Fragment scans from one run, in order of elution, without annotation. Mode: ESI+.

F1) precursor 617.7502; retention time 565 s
#Mass,norm. int.
117.0917,27
175.1310,62
186.1204,38
273.1886,33
313.1935,35
316.1855,27
319.1701,38
331.2073,28
371.2432,45
373.2307,33
374.2234,64
377.2104,42
380.7394,53
387.2213,28
389.2431,47
403.7449,30
429.2867,60
431.7875,31
432.2718,27
433.2733,42
434.2790,41
438.7786,31
447.2945,100
461.2872,29
462.2928,30
467.3139,32
475.9868,27
504.3294,27
505.3317,45
519.3296,34
540.0045,35
548.3533,53
551.3339,35
609.3774,44
614.7264,28
615.0577,59

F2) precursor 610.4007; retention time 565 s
#Mass,norm. int.
115.0744,3
117.0925,5
133.0823,4
137.1107,3
157.1201,4
175.1311,4
194.1382,2
233.1718,4
319.1652,4
333.1755,3
361.2221,3
366.2299,2
380.2410,3
381.2383,3
402.2551,3
435.2519,3
447.2856,3
449.2665,3
491.3026,3
492.3189,3
496.3175,3
506.3261,2
526.3320,2
563.3611,4
584.4980,2
608.7938,3
610.3990,100

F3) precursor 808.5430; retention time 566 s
#Mass,norm. int.
117.0889,1
157.1014,1
157.1204,1
175.1315,1
177.1171,1
233.1726,3
313.1946,1
371.2364,1
375.2253,2
433.2718,1
448.2856,1
505.3292,2
563.3813,2
607.4028,1
666.4271,1
667.4213,1
709.4725,1
723.4904,2
725.4648,1
737.4933,1
751.1674,1
751.4894,1
751.8301,1
752.4869,1
766.4953,1
766.8289,1
781.5098,1
797.1738,1
800.5675,1
805.1837,2
805.5092,1
806.0341,1
806.5142,1
808.5428,100

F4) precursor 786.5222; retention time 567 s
#Mass,norm. int.
108.0815,1
115.0726,1
117.0892,2
157.1184,1
175.1308,2
233.1693,2
244.1622,1
291.2123,1
313.1928,1
331.1942,1
371.2346,1
389.2431,3
447.2828,3
449.2943,1
505.3237,1
506.3217,1
563.3616,1
564.3658,1
621.4067,2
679.4477,1
680.4459,1
737.4739,1
766.1568,1
766.4904,2
766.8164,1
767.1484,1
767.4985,1
786.5219,100

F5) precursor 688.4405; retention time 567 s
#Mass,norm. int.
97.0590,2
115.0739,2
117.0893,2
133.0847,4
175.1275,2
329.1808,2
349.1737,2
366.2110,2
374.2134,2
389.2421,3
393.1990,2
419.2479,2
437.2268,2
451.2979,2
452.7729,2
483.2955,3
491.2978,2
498.2922,2
527.3230,2
634.4083,2
669.4014,2
672.4106,2
672.6672,2
679.4499,2
685.4291,3
685.7448,2
688.4397,100

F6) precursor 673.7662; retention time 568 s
#Mass,norm. int.
99.0763,3
133.0850,3
332.2032,2
391.2207,2
403.2409,2
432.2568,2
467.3035,2
468.2904,2
482.8058,2
490.3039,2
509.2845,2
519.8145,3
537.3140,2
563.3574,2
565.3489,2
579.3541,3
612.4019,2
622.4124,2
638.8925,2
667.4070,2
670.4446,2
671.0802,2
671.9206,5
672.1570,3
672.2478,2
673.7646,100

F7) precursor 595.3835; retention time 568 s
#Mass,norm. int.
108.0801,3
115.0723,3
117.0898,3
157.1174,2
175.1254,3
184.8855,3
186.1133,3
252.8724,2
313.1891,4
315.1985,2
331.1999,2
350.2152,2
361.2116,2
371.2276,4
373.2206,2
388.2333,3
389.2376,4
391.2287,2
395.7424,3
417.2434,3
446.2766,2
447.2825,7
449.2647,2
466.2856,2
505.3304,3
521.3080,2
533.3333,3
536.3372,2
540.3353,2
563.3558,4
565.3696,2
580.3577,3
593.3640,2
595.3821,100

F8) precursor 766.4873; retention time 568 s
#Mass,norm. int.
79.0612,2
87.0412,2
89.0539,2
99.0780,2
108.0821,2
137.1045,2
144.0746,2
151.0646,2
166.0858,5
173.0957,2
175.1287,3
177.1096,3
197.1184,2
233.1721,2
308.1738,3
360.2488,2
381.2144,2
411.2385,2
432.2545,2
433.2440,2
435.2512,3
447.2615,2
461.2813,2
469.2780,2
476.2820,2
490.3173,2
598.8818,2
637.3904,3
706.7980,2
707.1171,2
712.1232,2
712.4423,3
718.7729,2
719.7670,2
764.4636,3
766.4872,100

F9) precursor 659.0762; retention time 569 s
#Mass,norm. int.
89.0549,3
115.0694,5
166.0783,3
347.1872,3
380.2300,3
387.2198,2
389.2340,3
391.2112,3
403.2210,3
409.2528,3
424.2552,4
461.2426,2
463.2681,4
475.2909,2
477.2706,2
479.2832,2
504.3036,2
505.3181,3
565.3204,5
579.3495,4
609.3619,3
611.3888,2
621.3834,2
637.3978,2
639.3745,2
656.3848,4
659.0750,100

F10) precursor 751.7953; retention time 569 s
#Mass,norm. int.
99.0760,4
157.1129,2
217.1100,2
293.1501,2
393.1824,2
403.2274,2
411.7263,2
418.7356,2
447.2563,1
461.2653,2
476.2631,2
519.3086,2
526.3129,1
541.3173,2
548.3353,2
592.8470,2
609.3633,2
623.3791,2
628.3735,2
692.1044,2
696.7850,2
697.4190,4
698.0969,2
702.7637,2
705.0952,2
725.4312,2
748.1340,2
749.4584,3
751.7964,100

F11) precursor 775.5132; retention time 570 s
#Mass,norm. int.
117.0855,62
144.0717,17
175.1254,52
176.1348,17
186.1156,21
197.1084,24
233.1650,28
255.1446,34
313.1849,27
331.1938,55
332.2033,18
389.2349,62
390.2349,34
429.2654,21
445.2614,27
447.2733,100
448.2779,40
475.2795,19
505.3128,86
506.3179,21
507.3183,19
563.3510,61
564.3584,21
619.3829,29
621.3910,62
622.3909,18
677.4224,22
679.4305,55
680.4390,21
722.1034,17
737.4644,64
738.4735,21
751.4645,31
751.7908,22
752.1299,37
752.4587,19

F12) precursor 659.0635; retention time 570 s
#Mass,norm. int.
133.0763,2
165.0940,2
175.1214,4
177.1037,2
233.1606,2
338.1789,2
352.1916,2
373.2065,2
375.2195,2
382.1972,2
388.2173,2
389.2236,2
394.2292,2
395.2265,2
403.2259,2
405.2276,2
417.2302,2
439.2569,2
447.2662,4
453.2362,2
465.2373,2
505.3028,3
563.3384,2
570.3218,2
612.3495,2
638.8543,2
653.3593,2
653.8235,2
656.3799,2
656.6999,2
657.3183,2
659.0628,100

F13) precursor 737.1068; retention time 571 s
#Mass,norm. int.
99.0729,1
115.0670,2
117.0846,2
133.0762,3
144.0663,2
157.1127,2
175.1212,2
177.1030,2
319.1512,1
333.1725,1
349.1574,2
377.1980,1
391.2104,2
393.1845,2
440.2397,1
446.7388,2
479.2547,1
505.2815,2
534.3057,2
563.3303,2
563.8455,1
599.3392,2
625.3380,1
651.3885,2
688.0849,2
688.7556,3
720.1579,1
725.4193,2
734.0839,1
734.4291,2
734.7628,2
735.0882,2
735.4061,1
737.1081,100

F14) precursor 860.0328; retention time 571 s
#Mass,norm. int.
99.0713,2
103.0711,1
108.0780,1
115.0679,2
117.0826,3
144.9811,2
157.1133,1
175.1241,2
186.1048,2
233.1651,1
389.2159,2
419.2406,2
447.2604,1
505.2960,3
535.3018,1
563.3369,2
593.3491,2
651.3962,2
703.1197,2
709.4310,2
710.4381,1
799.8853,1
814.7910,1
815.8221,2
825.4992,1
852.2919,1
858.5248,2
860.0329,100

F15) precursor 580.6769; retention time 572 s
#Mass,norm. int.
117.0864,3
155.0233,3
167.1158,3
186.1085,4
313.1806,3
331.1837,3
365.2188,3
372.1089,3
380.2246,4
389.2189,4
424.2386,5
438.2530,3
447.2574,4
477.2654,3
499.2540,5
502.8137,3
505.2930,4
535.3021,4
580.6759,100

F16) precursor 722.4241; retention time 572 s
#Mass,norm. int.
99.0705,1
133.0817,2
177.1012,2
316.1682,2
331.1595,2
349.1576,2
374.1947,2
381.1997,2
391.2010,2
402.2277,2
410.2173,2
418.2229,1
424.2404,2
425.7754,2
429.2444,2
439.2466,2
476.2489,2
535.3011,2
592.3244,2
623.3439,1
668.0544,2
673.4091,2
673.7307,2
674.0591,2
695.4038,2
697.3681,2
712.0482,1
719.7327,2
720.4027,2
720.6813,2
720.7433,2
722.4231,100

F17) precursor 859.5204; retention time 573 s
#Mass,norm. int.
87.0403,1
115.0665,2
157.1001,2
175.1177,3
232.1146,1
255.1386,2
319.0559,1
419.2325,3
433.2492,1
447.2598,2
505.3011,1
535.3050,2
593.3331,1
621.3661,2
651.3849,2
709.4224,1
710.4232,2
737.4500,1
767.4435,2
789.3516,1
796.4781,1
800.4604,1
801.1251,1
814.0262,1
814.8040,2
814.8998,1
815.1519,3
815.4815,2
815.7897,3
815.8276,1
825.4982,1
856.4769,2
856.8588,2
859.5232,100

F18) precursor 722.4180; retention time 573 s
#Mass,norm. int.
115.0659,2
117.0802,2
144.0659,2
177.0984,3
195.0936,1
305.1281,1
329.1738,1
330.1861,1
333.1638,1
347.1774,2
410.2253,2
417.7207,1
425.2258,1
431.7391,1
435.2196,1
447.2292,1
468.7676,1
469.2545,1
479.2509,1
482.2895,2
490.2685,2
534.2885,2
596.3195,1
613.8580,1
668.3813,2
673.3840,2
674.0605,1
719.8950,1
720.4269,2
722.4163,100

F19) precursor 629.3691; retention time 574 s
#Mass,norm. int.
87.0340,3
109.0816,2
115.0671,3
117.0820,3
177.0996,2
184.8675,3
233.1580,4
261.1103,2
303.1513,2
314.1617,2
377.1887,3
390.2173,2
409.7313,3
433.2450,2
435.2256,2
449.2383,3
461.2471,2
467.2652,3
467.7679,3
477.2631,3
505.2859,4
508.2672,2
511.7823,3
579.3079,3
583.2809,2
621.3678,2
624.3484,2
627.3690,2
627.8528,10
629.3673,100

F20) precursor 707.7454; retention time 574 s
#Mass,norm. int.
99.0735,2
117.0818,2
133.0732,2
177.0968,2
186.1058,2
252.1442,2
330.1734,2
366.1972,2
374.1945,2
391.1907,2
417.2262,2
424.2307,2
445.2363,2
468.2716,2
468.7627,2
490.2747,2
505.2867,2
551.2924,2
651.3697,3
653.3677,2
659.0474,3
659.3812,2
664.3691,2
695.3924,2
704.7249,2
705.4038,2
705.7717,2
706.0480,2
706.1523,2
707.7435,100

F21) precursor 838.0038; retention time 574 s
#Mass,norm. int.
99.0719,2
115.0639,1
117.0802,2
157.1120,1
157.1430,1
175.1173,2
195.1281,1
198.1022,1
215.1287,1
237.1384,2
244.1451,1
331.1895,1
375.2075,1
389.2125,1
403.1996,1
409.2188,1
447.2561,2
467.2801,1
491.2752,1
549.3177,1
554.3216,1
607.3606,1
661.3677,1
665.3926,1
723.4064,2
737.4503,1
786.1249,1
814.7911,2
815.1233,3
815.1336,1
815.4722,2
816.4833,1
835.4766,1
836.1283,2
836.4840,1
838.0060,100

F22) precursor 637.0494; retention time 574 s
#Mass,norm. int.
117.0813,76
175.1155,33
233.1536,41
307.1521,33
315.1686,27
331.1825,66
345.1730,40
351.1962,82
371.2120,30
373.2054,27
374.1974,40
377.1922,39
380.2141,44
389.2200,62
409.2286,35
409.7316,66
424.2334,28
432.2325,60
433.2401,32
436.2246,31
447.2528,100
448.2587,39
477.2557,30
487.7830,28
490.2735,35
503.2804,32
505.2910,58
519.2875,50
562.3230,27
563.3297,65
597.3433,31
621.3698,46
622.3727,31
634.3564,43
634.6994,41
635.3537,29

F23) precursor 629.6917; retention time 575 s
#Mass,norm. int.
108.0755,2
117.0795,3
186.1060,2
233.1502,2
313.1663,2
314.1574,2
331.1760,4
371.2083,2
377.1779,3
380.2097,2
389.2084,2
405.2072,2
409.2253,2
410.7277,2
435.2092,3
447.2502,4
448.2435,2
449.2283,2
466.7774,2
468.2549,3
505.2793,4
526.2979,2
547.8185,2
551.2708,2
563.3148,4
565.3014,2
621.3576,3
623.3372,2
626.6548,2
627.8483,4
628.0901,6
629.6899,100

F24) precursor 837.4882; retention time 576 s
#Mass,norm. int.
117.0790,1
175.1147,2
186.1015,1
197.0939,1
233.1479,1
273.1568,1
322.1838,1
389.2133,2
433.2290,2
447.2543,2
496.2818,1
505.2787,3
549.3015,1
563.3160,1
583.3228,1
583.8358,1
621.3552,1
665.3698,1
666.3943,1
679.3912,1
722.0743,1
723.4088,2
737.0648,1
737.4268,1
781.4439,2
783.4232,1
785.4313,3
785.7672,2
814.7787,1
815.1077,1
815.4541,2
820.6893,1
835.4430,1
837.4897,100

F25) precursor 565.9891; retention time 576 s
#Mass,norm. int.
99.0705,5
108.0710,5
144.0604,5
158.9457,11
186.1069,5
239.0299,5
271.0652,5
273.1869,5
287.1337,6
312.2914,7
317.1571,6
322.1696,5
332.6542,6
334.9677,5
371.2030,5
374.6925,6
389.2143,7
402.2242,9
434.2413,7
438.2562,5
447.2521,7
460.7585,5
505.2863,10
548.4050,5
565.9886,100

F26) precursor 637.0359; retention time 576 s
#Mass,norm. int.
89.0523,43
117.0787,74
118.0840,40
151.0694,43
178.0974,41
239.1242,38
319.1419,52
351.1889,60
371.1996,54
373.1857,51
374.1888,49
374.6915,62
377.1773,56
378.1722,39
389.2135,76
402.2107,57
403.2077,54
404.2112,42
409.2276,42
431.2121,77
432.2221,100
433.2194,43
447.2465,61
461.2441,52
490.2571,57
496.2766,40
505.2829,82
519.7795,58
548.8005,46
563.3134,40
606.3372,39
621.3533,44
622.3593,45
633.9979,41
634.3448,88
635.0248,39

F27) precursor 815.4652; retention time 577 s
#Mass,norm. int.
99.0696,2
115.0658,1
117.0766,3
157.1000,2
175.1141,1
233.1477,2
313.1615,1
389.2020,2
447.2406,1
448.2412,2
503.2668,1
505.2801,2
506.2812,1
507.2769,1
563.3088,3
564.3168,1
621.3438,2
622.3502,1
679.3810,1
680.3823,1
692.6928,1
737.4130,2
738.4279,1
756.4189,1
761.0709,1
770.7474,2
771.0850,3
771.4268,1
772.0990,1
815.4653,100

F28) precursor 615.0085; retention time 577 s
#Mass,norm. int.
117.0783,5
133.0691,3
147.0893,3
157.0831,3
157.1050,2
175.1113,5
215.1196,2
233.1464,3
310.1303,3
333.1466,2
347.1633,3
359.1748,3
380.2094,3
380.6979,3
388.1952,4
389.2055,4
391.1809,5
405.1969,4
419.2109,3
424.2192,3
447.2431,6
463.2363,2
475.2497,2
477.2499,4
482.2483,3
505.2780,6
507.2552,3
521.2624,3
563.3114,3
613.3253,2
615.0079,100

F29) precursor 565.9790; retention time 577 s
#Mass,norm. int.
97.0533,7
99.0690,6
117.0799,10
130.9933,6
144.0653,8
158.9486,21
184.8709,8
250.9104,6
339.1508,6
342.1750,7
365.2012,7
375.1993,8
380.1877,7
389.2026,10
400.1945,7
409.2201,7
419.2046,6
463.5249,6
519.1808,6
561.1032,7
563.3214,6
565.9807,100

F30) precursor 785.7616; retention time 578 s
#Mass,norm. int.
115.0599,3
133.0713,2
144.0623,3
157.1055,3
166.0668,4
221.1224,2
391.1834,2
403.7136,2
404.1848,2
404.6865,2
424.2093,3
447.2443,2
468.2458,2
476.7472,2
483.7502,3
549.2730,2
579.3103,2
668.3448,2
693.3643,2
693.7524,2
711.3842,2
726.4108,2
728.3779,2
730.7477,2
731.7365,2
732.0598,2
732.3898,2
736.7267,3
737.4222,3
738.7170,2
741.7318,2
755.3845,2
757.3372,2
780.4059,2
783.4136,2
785.7603,100

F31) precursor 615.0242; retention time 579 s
#Mass,norm. int.
108.0743,2
117.0790,3
133.0744,2
175.1178,2
289.1387,1
331.1780,2
371.2019,1
389.2170,3
405.2078,3
417.2259,2
429.2434,2
446.2493,2
447.2516,3
475.7703,2
505.2865,3
518.2927,2
533.2961,2
561.3090,1
563.3248,3
579.3154,1
611.3697,2
613.0886,2
615.0221,100

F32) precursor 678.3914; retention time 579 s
#Mass,norm. int.
103.0327,2
108.0736,2
133.0765,2
157.1079,2
233.1537,1
390.2221,2
391.1963,2
405.2089,3
410.2188,2
410.7215,1
419.2218,2
424.2329,2
447.2479,2
453.7585,2
467.2724,2
468.7541,2
475.2746,2
482.2792,2
579.3169,2
579.3328,2
593.3392,2
629.3621,1
665.1031,2
675.3776,6
675.6235,3
675.7035,3
675.8764,2
676.1216,2
676.3696,3
676.6252,1
678.3904,100

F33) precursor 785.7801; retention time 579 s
#Mass,norm. int.
133.0723,5
210.0945,4
381.1969,3
391.1873,3
411.1982,3
450.2491,3
509.2775,2
521.2806,3
605.8820,3
607.3410,3
651.3600,3
653.3578,3
681.3846,3
708.0600,3
710.3871,3
722.0748,2
726.0856,2
726.7406,3
727.4045,3
731.7302,3
732.4029,4
737.4182,3
738.7351,3
781.8137,2
782.1321,3
783.4424,2
783.7766,3
785.7806,100

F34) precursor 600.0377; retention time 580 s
#Mass,norm. int.
99.0772,2
108.0790,3
117.0846,3
157.1118,2
313.1835,4
328.1856,2
331.1928,3
347.1847,2
361.1983,2
389.2309,5
405.2212,2
409.2376,2
419.2401,3
429.2492,2
445.2508,2
447.2688,3
477.2734,2
482.2844,2
491.2964,2
505.3123,2
511.3032,2
563.3395,3
575.3495,2
583.8539,3
593.3611,2
594.3585,2
600.0357,100

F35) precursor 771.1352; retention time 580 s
#Mass,norm. int.
115.0676,3
133.0782,3
157.0966,2
197.1022,2
223.1331,2
286.1376,2
319.1591,2
364.1839,3
375.1952,2
407.2071,2
431.2497,2
433.2407,2
462.2567,4
483.7827,2
570.3300,4
579.3283,2
678.0629,2
712.0950,2
712.1322,2
717.0945,4
722.0863,3
722.0993,2
722.4340,3
722.7832,3
725.4337,2
756.1323,2
767.6286,2
768.4640,3
768.7326,2
769.4855,2
771.1347,100

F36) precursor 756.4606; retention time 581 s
#Mass,norm. int.
87.0398,2
99.0731,2
117.0843,3
133.0792,5
144.0669,2
177.1019,2
202.1173,2
233.1650,2
367.2025,3
381.2122,2
393.1868,2
396.2201,3
439.2556,2
447.2553,3
449.2548,2
454.2622,2
491.2899,2
497.2925,3
498.2824,2
509.2661,2
548.3195,2
565.3205,2
592.3401,2
639.3464,2
650.3956,2
663.7301,2
707.4281,4
707.7645,3
708.1042,3
708.4324,3
723.1765,2
753.4595,2
754.0958,2
756.4614,100

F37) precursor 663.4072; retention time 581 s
#Mass,norm. int.
87.0405,3
89.0549,2
115.0658,3
117.0835,4
157.1155,3
158.9571,2
175.1247,2
333.1747,2
345.1844,3
388.2149,2
405.2246,3
410.7289,2
447.2712,3
453.2553,2
461.2603,2
463.2570,3
468.7656,2
507.2866,2
622.3857,2
660.7136,2
661.0609,3
661.4126,2
663.4056,100

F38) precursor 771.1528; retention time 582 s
#Mass,norm. int.
103.0350,3
133.0837,3
157.1183,3
177.1073,2
206.1420,2
233.1689,2
245.1432,2
371.2342,2
387.0562,2
390.7137,2
411.2384,2
437.2292,2
439.2402,2
446.2414,2
484.2866,2
489.7815,2
498.3714,2
504.3049,2
527.3148,2
535.3378,2
622.3672,3
651.4004,2
679.4410,3
716.7986,3
726.7913,7
727.1282,2
727.4619,2
727.7806,2
739.4673,2
750.9660,2
768.7444,2
769.0070,2
769.4852,4
771.1538,100

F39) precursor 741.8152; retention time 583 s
#Mass,norm. int.
89.0577,2
115.0742,2
133.0858,3
151.0822,2
319.1695,3
349.1737,2
363.1918,2
388.2338,2
388.7325,2
389.2293,2
391.2202,2
417.2525,2
425.7592,2
468.2960,2
475.2963,2
482.3073,2
497.3108,2
577.3749,2
593.3873,2
609.3728,2
681.4286,2
688.4468,2
692.7731,2
693.4500,2
722.4615,2
739.1140,3
739.4659,2
741.8132,100

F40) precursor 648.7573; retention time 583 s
#Mass,norm. int.
99.0773,3
115.0739,3
117.0885,5
133.0846,2
157.1215,3
175.1317,2
197.1124,2
215.1434,2
350.2030,3
353.2154,2
375.2283,3
389.2429,3
390.2446,2
391.2320,2
395.2526,3
409.2618,2
419.2512,3
433.2711,2
445.2706,3
447.2848,3
460.7979,2
491.3199,2
503.3044,3
505.3234,4
549.3566,2
551.3256,3
563.3679,2
593.3768,3
607.3856,2
631.3924,3
637.3956,3
648.7551,100

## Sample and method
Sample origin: Mus musculus
MS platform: maXis
Study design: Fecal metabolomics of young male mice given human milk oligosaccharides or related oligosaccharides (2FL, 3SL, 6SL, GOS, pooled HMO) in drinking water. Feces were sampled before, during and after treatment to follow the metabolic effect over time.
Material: feces
Method: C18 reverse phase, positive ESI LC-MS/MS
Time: day of treatment: d1
Treatment: GOS in drinking water
Treatment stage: Treatment
